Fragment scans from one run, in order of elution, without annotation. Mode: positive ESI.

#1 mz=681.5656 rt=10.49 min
        Mass    rel. int.
=========================
      85.102            6
     139.013            6
     144.079            6
     156.990            8
     193.076            6
     233.080            6
     268.964           11
     296.293            6
     313.123            7
     333.014            7
     337.158            5
     349.205            8
     405.144            7
     418.356            8
     469.046            5
     493.263           11
     511.022            6
     577.400            6
     588.390            5
     620.987            5
     649.443            6
     651.929            7
     658.986            9
     678.214            8
     679.481           11
     679.535           10
     679.592           22
     681.564          100

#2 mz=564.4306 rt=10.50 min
        Mass    rel. int.
=========================
      97.099            1
      99.119            1
     137.055            1
     139.075            1
     169.192            1
     195.187            1
     199.136            1
     254.283            1
     267.112            1
     281.299            3
     282.281            2
     283.144            1
     283.280            1
     327.012            1
     337.113            1
     341.282            1
     393.296            1
     413.135            1
     426.967            1
     481.245            1
     533.424            1
     560.399            1
     561.122            1
     561.405            2
     561.527            1
     562.419            1
     562.564            6
     564.430          100

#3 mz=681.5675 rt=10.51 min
        Mass    rel. int.
=========================
     111.087            7
     150.982            6
     158.017            7
     181.080            7
     226.954            5
     239.964            5
     263.035            8
     265.269            6
     315.008            5
     337.118            5
     343.210            6
     359.256            6
     389.280            5
     391.291            5
     395.031            5
     397.254            8
     455.886            6
     460.803            6
     469.474            6
     651.485            8
     651.989            5
     664.045            8
     677.997            6
     678.488            5
     678.567            7
     679.584           28
     679.795            6
     681.566          100

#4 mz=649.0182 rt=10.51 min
        Mass    rel. int.
=========================
      85.076           49
     120.984           63
     145.023           77
     184.895           63
     185.802           79
     186.169           91
     223.092           49
     233.012           49
     236.238           49
     265.810           58
     283.241           53
     284.278           72
     306.972           60
     311.342           77
     312.269           67
     339.180           58
     369.135           58
     395.993           53
     439.053           67
     446.207           56
     511.398           56
     537.542           49
     579.499           60
     584.846           49
     644.381           67
     645.493          100
     647.228           58
     647.440           53
